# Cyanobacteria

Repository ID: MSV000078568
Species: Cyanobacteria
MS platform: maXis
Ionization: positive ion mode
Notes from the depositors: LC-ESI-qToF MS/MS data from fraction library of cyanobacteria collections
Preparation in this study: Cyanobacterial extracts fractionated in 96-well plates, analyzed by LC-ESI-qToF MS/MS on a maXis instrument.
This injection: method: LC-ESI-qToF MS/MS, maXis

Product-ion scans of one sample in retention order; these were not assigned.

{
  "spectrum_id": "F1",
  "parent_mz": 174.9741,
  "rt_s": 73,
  "ions": [[70.880, 73], [97.993, 291], [98.987, 72], [99.988, 76], [106.998, 864], [107.997, 154], [108.993, 67], [110.997, 73], [113.994, 78], [116.004, 1000], [118.006, 88], [125.008, 328], [136.999, 634], [137.999, 255], [138.950, 103], [142.973, 72], [146.004, 944], [147.002, 148], [156.964, 100], [157.060, 79], [173.073, 120], [174.971, 247]]
}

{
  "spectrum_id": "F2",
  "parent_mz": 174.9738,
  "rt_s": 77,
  "ions": [[97.994, 400], [98.991, 109], [99.988, 67], [106.998, 535], [107.998, 128], [116.003, 1000], [117.001, 128], [120.000, 73], [125.006, 201], [126.007, 71], [130.988, 84], [131.038, 65], [137.000, 470], [137.071, 70], [137.948, 73], [138.000, 85], [146.005, 620], [147.009, 84], [154.991, 67], [156.959, 202], [173.078, 87], [174.971, 137]]
}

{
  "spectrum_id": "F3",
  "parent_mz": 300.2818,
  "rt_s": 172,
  "ions": [[133.094, 228], [140.140, 1000], [163.991, 320], [175.058, 197], [184.139, 211], [186.146, 211], [196.969, 193], [209.147, 197], [211.065, 232], [217.084, 224], [232.125, 281], [241.986, 232], [257.252, 263], [263.730, 224], [264.224, 373], [264.251, 206], [265.041, 206], [266.907, 250], [267.060, 197], [275.132, 254], [275.180, 197], [281.220, 211]]
}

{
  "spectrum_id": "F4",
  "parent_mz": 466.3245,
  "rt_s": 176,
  "ions": [[143.080, 98], [145.099, 100], [157.098, 114], [162.131, 112], [197.131, 172], [209.138, 102], [210.132, 102], [234.106, 108], [295.234, 142], [319.239, 106], [337.249, 124], [343.051, 104], [367.756, 102], [401.756, 118], [410.686, 102], [412.282, 1000], [413.279, 259], [430.294, 804], [431.297, 208], [448.314, 272], [449.302, 194], [464.152, 112]]
}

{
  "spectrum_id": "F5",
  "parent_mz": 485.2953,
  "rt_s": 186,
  "ions": [[131.088, 365], [146.059, 358], [161.099, 358], [174.041, 343], [187.115, 307], [205.088, 314], [207.048, 438], [214.173, 285], [239.140, 299], [243.090, 409], [251.026, 328], [267.006, 299], [313.203, 343], [358.216, 314], [365.405, 314], [394.438, 321], [413.270, 1000], [418.985, 285], [430.288, 503], [445.990, 307], [448.299, 467], [466.330, 643]]
}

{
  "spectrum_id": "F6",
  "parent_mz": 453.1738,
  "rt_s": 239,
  "ions": [[135.067, 51], [243.052, 51], [307.149, 51], [340.824, 49], [341.236, 66], [352.875, 51], [353.975, 49], [361.046, 54], [393.166, 56], [393.861, 58], [411.942, 55], [453.167, 1000]]
}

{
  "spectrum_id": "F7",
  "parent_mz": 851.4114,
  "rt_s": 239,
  "ions": [[302.174, 65], [327.894, 49], [437.193, 1000], [438.202, 136], [439.195, 121], [488.125, 76], [503.766, 54], [697.038, 66], [701.180, 71], [726.245, 48], [757.031, 52], [760.222, 58], [766.761, 51], [785.006, 48], [820.988, 52], [848.341, 65], [849.019, 48]]
}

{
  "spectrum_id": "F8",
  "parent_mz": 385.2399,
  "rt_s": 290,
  "ions": [[109.020, 616], [182.117, 709], [189.159, 488], [197.075, 570], [198.965, 419], [243.207, 407], [273.141, 511], [283.095, 930], [301.159, 523], [307.187, 535], [309.249, 442], [320.992, 511], [325.215, 1000], [326.214, 581], [327.222, 430], [348.057, 605], [354.881, 407], [367.199, 419], [383.218, 802]]
}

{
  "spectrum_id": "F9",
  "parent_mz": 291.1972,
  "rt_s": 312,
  "ions": [[92.082, 650], [135.042, 446], [160.134, 1000], [168.100, 566], [214.109, 422], [229.074, 482], [230.079, 494], [248.092, 723], [249.081, 434], [253.213, 663], [267.129, 434], [271.158, 542], [289.143, 301], [289.227, 650]]
}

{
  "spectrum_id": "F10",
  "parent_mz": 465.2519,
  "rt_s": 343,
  "ions": [[146.030, 97], [183.899, 84], [219.101, 69], [229.066, 78], [265.188, 76], [319.902, 108], [326.180, 65], [361.178, 69], [373.227, 67], [380.122, 65], [396.175, 82], [401.167, 54], [401.218, 67], [421.150, 88], [448.962, 75], [454.936, 78], [463.237, 76], [465.245, 1000]]
}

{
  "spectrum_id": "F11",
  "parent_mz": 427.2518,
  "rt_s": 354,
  "ions": [[161.116, 42], [207.001, 49], [221.126, 43], [221.182, 47], [226.946, 44], [235.088, 57], [235.143, 47], [243.204, 52], [243.900, 43], [249.886, 61], [285.172, 50], [307.209, 49], [329.886, 40], [340.192, 43], [367.223, 1000], [368.226, 332], [369.234, 96], [371.241, 48], [381.881, 50]]
}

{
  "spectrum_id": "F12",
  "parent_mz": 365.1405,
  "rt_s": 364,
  "ions": [[117.936, 982], [150.135, 830], [157.096, 680], [158.960, 1000], [179.139, 680], [189.118, 755], [226.947, 661], [234.849, 868], [243.100, 793], [254.068, 698], [282.878, 736], [287.243, 774], [299.908, 868], [321.195, 680], [327.191, 963], [362.245, 698], [363.127, 680], [363.223, 698]]
}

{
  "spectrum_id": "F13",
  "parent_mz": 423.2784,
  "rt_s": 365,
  "ions": [[119.086, 71], [143.082, 58], [145.098, 74], [153.049, 76], [179.065, 65], [210.085, 67], [210.137, 59], [212.153, 59], [222.905, 76], [241.190, 56], [252.181, 58], [277.113, 59], [288.925, 83], [307.206, 58], [325.031, 62], [354.993, 71], [358.181, 56], [367.224, 1000], [367.347, 67], [381.228, 83], [404.149, 70], [421.241, 102]]
}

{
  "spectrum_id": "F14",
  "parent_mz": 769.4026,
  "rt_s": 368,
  "ions": [[158.961, 165], [173.136, 86], [226.950, 87], [243.943, 76], [302.942, 83], [327.984, 83], [333.097, 80], [360.173, 87], [360.207, 91], [361.178, 83], [365.134, 1000], [366.136, 189], [367.158, 83], [367.222, 189], [550.218, 81], [585.921, 91], [593.417, 87], [669.084, 83], [702.936, 78], [705.408, 97], [714.785, 78], [740.750, 80]]
}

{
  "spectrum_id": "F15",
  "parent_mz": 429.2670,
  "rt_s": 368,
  "ions": [[107.085, 62], [175.145, 68], [185.129, 63], [226.953, 62], [277.036, 63], [285.229, 70], [288.219, 68], [299.171, 76], [309.217, 927], [310.224, 417], [311.215, 61], [328.236, 97], [363.158, 70], [367.223, 400], [368.228, 97], [369.237, 1000], [370.246, 103], [371.254, 97], [376.062, 61], [383.294, 75], [395.030, 65], [427.242, 138]]
}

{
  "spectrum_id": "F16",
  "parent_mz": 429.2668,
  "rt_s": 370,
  "ions": [[116.009, 69], [133.101, 98], [136.124, 70], [147.112, 102], [189.091, 85], [199.145, 68], [226.947, 73], [229.185, 76], [240.181, 74], [269.221, 68], [309.218, 1000], [310.219, 347], [327.236, 131], [367.223, 299], [369.238, 694], [370.242, 284], [371.257, 84], [377.422, 70], [404.494, 74], [427.242, 316], [427.287, 96], [427.728, 74]]
}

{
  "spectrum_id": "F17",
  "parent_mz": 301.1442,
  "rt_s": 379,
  "ions": [[118.074, 521], [131.083, 633], [149.099, 662], [157.094, 606], [175.071, 591], [175.150, 549], [195.113, 521], [196.123, 493], [199.994, 521], [201.167, 746], [226.893, 563], [253.194, 577], [258.267, 493], [259.281, 521], [285.227, 1000], [299.075, 662]]
}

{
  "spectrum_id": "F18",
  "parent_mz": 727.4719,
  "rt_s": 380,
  "ions": [[116.039, 687], [189.088, 641], [216.146, 562], [301.133, 594], [320.226, 609], [331.171, 641], [359.044, 578], [404.245, 844], [459.213, 562], [504.892, 562], [586.306, 562], [631.943, 594], [641.355, 1000], [642.358, 547], [643.908, 562], [665.700, 594], [678.259, 687], [678.813, 516], [688.384, 719]]
}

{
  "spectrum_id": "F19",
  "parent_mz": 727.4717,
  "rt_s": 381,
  "ions": [[147.076, 571], [158.961, 921], [221.049, 714], [230.113, 682], [260.126, 699], [291.227, 714], [318.210, 667], [387.260, 619], [401.896, 619], [410.851, 651], [443.219, 635], [488.538, 810], [519.800, 651], [583.135, 603], [614.814, 587], [648.056, 619], [670.790, 603], [686.151, 810], [707.487, 603], [724.533, 397], [725.381, 1000]]
}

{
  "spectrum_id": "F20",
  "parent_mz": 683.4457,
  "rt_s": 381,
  "ions": [[158.961, 714], [175.952, 755], [177.092, 837], [277.136, 714], [343.224, 755], [401.235, 714], [402.231, 1000], [408.189, 714], [418.239, 755], [522.844, 796], [530.275, 714], [589.738, 714], [606.708, 714], [617.309, 755], [644.085, 775], [648.756, 714], [680.473, 775]]
}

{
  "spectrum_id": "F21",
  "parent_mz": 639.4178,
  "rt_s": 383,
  "ions": [[131.079, 774], [199.095, 868], [204.933, 793], [335.127, 1000], [337.712, 661], [361.216, 717], [361.296, 736], [366.120, 717], [367.046, 661], [391.199, 736], [427.234, 717], [437.144, 736], [438.931, 698], [468.774, 755], [534.261, 661], [540.152, 717], [554.298, 585], [557.070, 755], [565.790, 698], [570.135, 679], [595.354, 661], [637.510, 661]]
}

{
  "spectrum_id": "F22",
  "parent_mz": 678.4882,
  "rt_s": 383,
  "ions": [[123.081, 389], [134.090, 341], [191.105, 484], [200.099, 357], [223.051, 310], [247.131, 341], [281.137, 381], [288.067, 294], [288.920, 611], [301.139, 1000], [349.179, 365], [360.214, 317], [386.227, 302], [396.254, 333], [454.996, 381], [486.872, 365], [488.793, 333], [551.251, 302], [591.746, 389], [591.882, 310], [607.743, 357], [618.833, 294]]
}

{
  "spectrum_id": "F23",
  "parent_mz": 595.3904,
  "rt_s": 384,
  "ions": [[156.068, 75], [184.105, 66], [198.954, 88], [199.086, 68], [243.113, 86], [253.108, 66], [260.110, 69], [275.135, 73], [301.139, 57], [314.140, 80], [317.207, 62], [318.210, 64], [331.171, 64], [429.285, 89], [469.252, 66], [507.145, 73], [509.265, 49], [592.312, 71], [593.010, 71], [595.382, 1000]]
}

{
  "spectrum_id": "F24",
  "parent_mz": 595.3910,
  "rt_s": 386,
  "ions": [[111.043, 322], [213.108, 322], [235.134, 372], [244.108, 339], [279.198, 413], [315.188, 397], [316.221, 314], [317.215, 1000], [319.225, 413], [320.223, 454], [347.170, 331], [359.218, 322], [366.162, 405], [406.217, 339], [415.285, 322], [417.974, 331], [443.182, 372], [460.169, 331], [476.441, 355], [509.277, 554], [535.389, 347], [554.400, 347]]
}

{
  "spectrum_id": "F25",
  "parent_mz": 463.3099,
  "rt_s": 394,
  "ions": [[155.003, 960], [156.073, 640], [171.057, 800], [209.060, 720], [215.083, 940], [219.121, 760], [221.153, 980], [229.072, 780], [279.041, 620], [279.078, 780], [373.142, 700], [377.194, 780], [379.206, 700], [383.264, 780], [415.179, 720], [419.206, 620], [461.250, 1000], [461.280, 700], [461.357, 740]]
}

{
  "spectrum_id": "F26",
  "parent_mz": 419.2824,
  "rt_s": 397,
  "ions": [[61.075, 708], [114.999, 708], [143.065, 538], [171.062, 569], [179.099, 600], [184.967, 769], [218.950, 554], [226.848, 1000], [245.120, 554], [276.973, 754], [279.081, 585], [289.159, 723], [293.132, 538], [338.231, 631], [338.798, 677], [356.243, 585], [357.195, 554], [370.861, 646], [375.872, 616], [380.292, 616], [399.211, 569], [401.261, 631]]
}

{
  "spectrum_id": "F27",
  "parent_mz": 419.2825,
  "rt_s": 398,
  "ions": [[99.912, 720], [187.074, 614], [199.137, 895], [219.101, 737], [237.085, 737], [255.219, 632], [272.974, 983], [287.176, 895], [289.146, 772], [293.129, 737], [322.239, 649], [331.139, 772], [334.112, 649], [359.214, 1000], [365.097, 807], [366.223, 720], [382.030, 1000], [385.235, 491], [393.206, 737], [405.055, 684], [417.220, 561], [417.316, 632]]
}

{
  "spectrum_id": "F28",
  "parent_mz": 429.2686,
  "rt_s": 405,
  "ions": [[369.240, 1000], [370.243, 200]]
}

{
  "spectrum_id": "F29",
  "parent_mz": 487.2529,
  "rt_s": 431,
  "ions": [[171.120, 88], [201.159, 77], [216.920, 73], [232.128, 67], [264.925, 65], [351.235, 75], [352.135, 82], [370.892, 90], [376.927, 80], [414.900, 65], [418.891, 82], [419.865, 80], [424.884, 65], [427.222, 288], [428.219, 237], [429.226, 58], [449.793, 67], [464.873, 80], [485.249, 75], [487.247, 1000]]
}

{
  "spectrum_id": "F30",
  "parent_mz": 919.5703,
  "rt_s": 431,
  "ions": [[274.096, 44], [291.207, 79], [292.207, 56], [351.228, 428], [352.233, 77], [411.250, 160], [412.247, 99], [471.270, 1000], [472.272, 323], [473.276, 131], [790.004, 56]]
}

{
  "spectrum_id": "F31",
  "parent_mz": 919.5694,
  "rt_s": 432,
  "ions": [[173.138, 74], [235.140, 91], [291.210, 135], [294.357, 71], [299.933, 71], [316.990, 66], [319.223, 77], [351.225, 313], [352.230, 116], [353.229, 79], [411.251, 344], [440.321, 71], [461.832, 69], [469.287, 72], [471.272, 1000], [472.273, 433], [473.271, 98], [477.176, 69], [607.175, 72], [625.193, 75], [769.630, 83], [794.953, 79]]
}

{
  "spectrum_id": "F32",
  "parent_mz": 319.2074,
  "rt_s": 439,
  "ions": [[119.084, 978], [145.099, 978], [152.993, 800], [159.112, 867], [180.948, 800], [232.857, 867], [277.147, 1000], [303.232, 1000]]
}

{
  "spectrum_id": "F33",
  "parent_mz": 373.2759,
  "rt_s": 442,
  "ions": [[120.994, 380], [203.176, 500], [236.901, 370], [258.277, 370], [292.039, 380], [304.889, 440], [313.244, 370], [323.089, 450], [329.250, 470], [333.176, 420], [334.904, 440], [343.139, 410], [353.780, 400], [371.155, 600], [371.257, 1000]]
}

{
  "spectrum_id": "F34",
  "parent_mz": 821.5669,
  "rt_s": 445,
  "ions": [[173.178, 82], [221.189, 66], [227.008, 68], [291.279, 75], [292.274, 71], [351.313, 437], [351.361, 73], [369.328, 126], [373.361, 1000], [373.424, 61], [374.363, 301], [375.362, 68], [376.296, 66], [376.409, 150], [411.346, 180], [412.349, 77], [424.991, 78], [431.024, 68], [471.384, 464], [472.388, 172], [522.903, 68], [717.926, 73]]
}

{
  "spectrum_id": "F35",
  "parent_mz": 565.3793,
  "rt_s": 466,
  "ions": [[116.952, 619], [151.137, 484], [156.073, 433], [158.962, 423], [164.076, 474], [191.069, 443], [226.946, 794], [261.183, 567], [273.185, 557], [289.177, 691], [308.185, 423], [317.206, 433], [357.262, 443], [375.285, 1000], [376.289, 691], [398.225, 443], [399.217, 443], [427.275, 443], [461.301, 763], [498.815, 464], [523.063, 443], [538.068, 443]]
}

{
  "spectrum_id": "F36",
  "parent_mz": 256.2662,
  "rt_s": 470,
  "ions": [[102.104, 780], [106.115, 627], [123.112, 797], [137.099, 864], [145.139, 593], [159.033, 695], [168.146, 780], [168.818, 1000], [178.990, 695], [179.147, 762], [181.100, 762], [203.173, 610], [208.177, 661], [209.071, 932], [229.138, 627], [247.049, 593]]
}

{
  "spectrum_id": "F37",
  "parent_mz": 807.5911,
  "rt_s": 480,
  "ions": [[355.259, 1000], [356.266, 223], [357.265, 43], [415.282, 734], [416.283, 258], [417.282, 65], [581.330, 40]]
}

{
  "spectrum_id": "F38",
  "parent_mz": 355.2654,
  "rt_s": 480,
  "ions": [[117.066, 65], [158.993, 86], [161.040, 82], [190.992, 75], [211.071, 92], [215.132, 82], [220.937, 80], [238.940, 71], [272.888, 90], [278.958, 69], [279.191, 77], [288.915, 77], [312.161, 69], [314.204, 82], [314.313, 69], [331.211, 73], [331.305, 110], [332.208, 71], [332.314, 84], [353.262, 86], [353.297, 86], [355.260, 1000]]
}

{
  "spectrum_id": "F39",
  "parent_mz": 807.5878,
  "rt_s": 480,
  "ions": [[355.259, 1000], [356.263, 292], [357.264, 47], [415.280, 792], [416.283, 227], [417.286, 50]]
}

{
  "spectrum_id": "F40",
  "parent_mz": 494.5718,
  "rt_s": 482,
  "ions": [[105.072, 517], [158.968, 451], [196.054, 483], [207.027, 571], [220.933, 418], [226.949, 1000], [242.281, 582], [269.074, 461], [270.307, 418], [270.333, 506], [295.191, 461], [306.033, 604], [317.206, 494], [356.251, 824], [362.931, 659], [395.193, 451], [407.140, 472], [415.288, 923], [424.903, 483], [455.310, 824], [460.301, 461], [475.290, 472]]
}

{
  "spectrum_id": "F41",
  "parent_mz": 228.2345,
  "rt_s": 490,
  "ions": [[76.008, 445], [129.965, 556], [130.998, 482], [142.991, 432], [149.127, 482], [158.963, 494], [163.940, 469], [177.025, 457], [178.115, 704], [194.121, 432], [199.122, 506], [203.128, 469], [210.224, 1000]]
}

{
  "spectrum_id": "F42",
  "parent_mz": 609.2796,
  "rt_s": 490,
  "ions": [[205.013, 437], [226.956, 729], [278.177, 948], [369.245, 458], [459.210, 458], [475.217, 479], [489.215, 458], [493.235, 719], [494.255, 500], [499.194, 490], [503.236, 604], [515.241, 1000], [522.257, 448], [531.236, 916], [532.241, 740], [548.258, 583], [550.259, 615], [559.242, 677], [577.231, 510], [583.269, 469], [591.268, 594], [592.256, 635]]
}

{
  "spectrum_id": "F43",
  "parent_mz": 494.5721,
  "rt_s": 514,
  "ions": [[90.976, 305], [158.971, 391], [170.950, 344], [176.081, 289], [218.915, 344], [220.934, 273], [226.947, 297], [240.270, 359], [288.043, 391], [288.921, 1000], [290.915, 367], [294.937, 266], [306.280, 406], [314.934, 398], [356.910, 266], [369.246, 406], [395.224, 375], [427.694, 344], [451.319, 234], [460.284, 484], [469.321, 344], [490.837, 273]]
}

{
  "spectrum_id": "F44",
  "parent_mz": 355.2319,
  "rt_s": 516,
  "ions": [[113.080, 385], [130.164, 304], [139.117, 289], [187.106, 319], [201.026, 326], [216.922, 289], [220.943, 452], [225.068, 319], [231.058, 304], [288.918, 319], [289.281, 319], [295.214, 326], [315.160, 311], [331.298, 771], [332.294, 296], [332.319, 393], [335.291, 185], [339.880, 437], [353.265, 1000]]
}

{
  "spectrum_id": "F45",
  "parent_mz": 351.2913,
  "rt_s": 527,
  "ions": [[101.099, 597], [119.080, 552], [127.144, 567], [137.131, 657], [217.081, 731], [241.215, 746], [283.069, 642], [289.291, 612], [308.664, 597], [311.284, 1000], [327.161, 463], [329.153, 627], [331.302, 567], [333.276, 702], [334.267, 522], [342.119, 657], [349.185, 806], [349.294, 537]]
}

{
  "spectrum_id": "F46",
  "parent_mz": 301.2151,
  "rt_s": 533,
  "ions": [[89.055, 226], [97.101, 300], [103.072, 226], [111.110, 226], [122.114, 350], [125.123, 237], [138.159, 283], [142.842, 220], [146.124, 283], [149.125, 226], [168.149, 396], [181.154, 209], [235.131, 458], [240.239, 622], [247.175, 288], [257.245, 220], [257.928, 198], [258.251, 1000], [259.251, 492], [275.252, 237], [275.935, 254], [298.163, 237]]
}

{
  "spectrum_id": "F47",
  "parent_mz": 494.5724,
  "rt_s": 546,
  "ions": [[207.054, 15], [226.951, 84], [241.822, 16], [246.069, 15], [252.113, 20], [270.313, 32], [288.922, 15], [293.144, 21], [306.891, 21], [319.085, 17], [349.065, 16], [356.910, 18], [362.926, 34], [373.128, 17], [376.206, 20], [377.210, 18], [378.220, 20], [379.219, 23], [395.206, 15], [427.293, 20], [437.170, 18], [494.566, 1000]]
}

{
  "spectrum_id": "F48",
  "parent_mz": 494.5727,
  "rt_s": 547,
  "ions": [[171.081, 18], [225.003, 19], [226.950, 52], [242.276, 42], [252.271, 22], [270.316, 17], [272.324, 19], [288.920, 19], [295.188, 18], [317.079, 21], [336.240, 23], [356.912, 20], [367.993, 19], [378.214, 23], [381.286, 18], [425.312, 19], [427.325, 18], [449.330, 18], [457.152, 19], [491.275, 38], [492.334, 20], [494.566, 1000]]
}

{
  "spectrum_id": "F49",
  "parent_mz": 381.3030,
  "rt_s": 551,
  "ions": [[109.096, 1000], [110.101, 404], [130.999, 447], [145.939, 457], [147.117, 383], [151.105, 543], [176.964, 426], [201.161, 500], [213.097, 372], [226.150, 447], [238.186, 372], [301.206, 415], [307.267, 447], [331.261, 468], [335.870, 383], [366.353, 404], [373.280, 436], [378.789, 553], [379.278, 372]]
}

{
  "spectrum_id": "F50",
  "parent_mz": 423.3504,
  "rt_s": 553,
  "ions": [[104.866, 259], [119.084, 281], [162.012, 273], [177.161, 259], [220.933, 317], [288.926, 1000], [295.201, 345], [308.374, 302], [314.217, 295], [326.263, 281], [336.218, 237], [346.229, 252], [351.228, 259], [355.291, 295], [380.968, 288], [381.293, 237], [421.228, 209]]
}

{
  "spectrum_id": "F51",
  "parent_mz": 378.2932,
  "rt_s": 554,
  "ions": [[241.902, 341], [264.932, 310], [268.282, 287], [304.194, 271], [334.810, 372], [340.865, 349], [363.307, 279], [376.328, 318], [378.291, 1000]]
}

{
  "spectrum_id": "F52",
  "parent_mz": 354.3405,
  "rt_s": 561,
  "ions": [[137.131, 353], [192.033, 392], [197.044, 353], [212.148, 412], [216.917, 441], [238.921, 382], [268.298, 392], [288.920, 922], [293.913, 618], [294.307, 441], [294.360, 412], [313.292, 1000], [314.318, 382], [315.217, 392], [331.297, 402], [332.302, 392], [332.792, 441], [333.297, 382], [336.327, 461], [341.289, 421], [343.209, 510], [351.250, 373]]
}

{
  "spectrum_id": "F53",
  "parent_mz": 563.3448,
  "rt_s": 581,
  "ions": [[158.959, 297], [226.952, 980], [246.122, 347], [267.312, 426], [272.918, 376], [288.916, 366], [294.936, 564], [311.848, 446], [335.835, 505], [362.927, 1000], [416.349, 357], [426.881, 357], [430.917, 673], [430.966, 426], [466.541, 426], [552.528, 347]]
}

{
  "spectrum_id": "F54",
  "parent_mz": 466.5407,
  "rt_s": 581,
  "ions": [[123.119, 349], [149.133, 310], [172.117, 421], [208.077, 310], [215.262, 389], [226.951, 627], [234.832, 294], [240.277, 492], [242.283, 1000], [244.245, 286], [261.905, 317], [270.310, 317], [327.912, 286], [340.050, 341], [350.080, 452], [389.996, 349], [403.322, 373], [423.749, 452], [450.313, 286], [458.174, 357], [463.836, 357], [464.352, 310]]
}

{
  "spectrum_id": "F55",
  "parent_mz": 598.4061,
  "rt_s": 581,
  "ions": [[158.964, 114], [189.057, 112], [205.105, 89], [244.921, 91], [248.965, 100], [317.253, 91], [462.290, 84], [501.719, 109], [523.351, 155], [535.238, 102], [549.379, 100], [554.289, 87], [559.074, 100], [560.864, 89], [576.823, 123], [595.389, 98], [595.690, 89], [596.416, 180], [596.876, 89], [598.397, 1000]]
}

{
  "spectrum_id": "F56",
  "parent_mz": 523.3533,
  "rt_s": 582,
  "ions": [[145.096, 296], [152.083, 274], [205.122, 260], [215.109, 269], [243.170, 287], [267.217, 255], [313.111, 323], [369.172, 614], [383.330, 421], [384.227, 260], [397.205, 399], [397.347, 291], [398.198, 341], [401.340, 255], [411.217, 480], [453.273, 377], [467.285, 421], [495.352, 336], [505.332, 350], [506.321, 305], [520.577, 413], [523.346, 1000]]
}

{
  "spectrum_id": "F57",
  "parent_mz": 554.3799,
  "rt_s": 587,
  "ions": [[221.135, 710], [242.097, 594], [297.122, 565], [301.160, 768], [309.126, 507], [352.901, 1000], [354.311, 652], [380.358, 667], [415.861, 536], [416.852, 565], [429.375, 522], [496.541, 507], [511.141, 695], [512.663, 695], [515.303, 536], [519.359, 565], [523.331, 522], [529.318, 681], [532.330, 565], [544.374, 551], [551.872, 594], [552.602, 724]]
}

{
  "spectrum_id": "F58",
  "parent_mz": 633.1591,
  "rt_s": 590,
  "ions": [[158.959, 590], [207.116, 242], [226.951, 1000], [254.120, 216], [294.934, 242], [300.902, 205], [301.185, 221], [347.111, 216], [362.921, 437], [372.086, 253], [394.751, 258], [430.915, 958], [431.118, 205], [467.301, 274], [499.981, 200], [506.218, 221], [517.235, 210], [530.120, 237], [587.281, 200], [619.245, 269], [629.465, 195], [631.445, 490]]
}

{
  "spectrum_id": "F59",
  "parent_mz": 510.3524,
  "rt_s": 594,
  "ions": [[162.098, 96], [167.003, 121], [191.099, 104], [201.133, 149], [217.119, 149], [225.113, 116], [226.950, 98], [243.068, 104], [254.282, 121], [284.135, 104], [352.894, 111], [353.159, 134], [353.784, 109], [373.196, 144], [382.734, 114], [395.807, 119], [428.350, 114], [428.931, 119], [441.330, 109], [442.864, 111], [494.584, 98], [508.573, 1000]]
}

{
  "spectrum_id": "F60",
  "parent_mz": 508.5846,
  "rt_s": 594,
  "ions": [[175.116, 277], [177.110, 137], [185.132, 134], [201.125, 147], [218.124, 143], [226.946, 137], [254.113, 153], [256.301, 163], [257.306, 189], [258.165, 130], [271.319, 140], [273.180, 153], [309.221, 150], [359.233, 137], [363.277, 140], [368.188, 140], [381.291, 134], [413.276, 140], [428.346, 192], [437.090, 147], [475.299, 143], [508.579, 1000]]
}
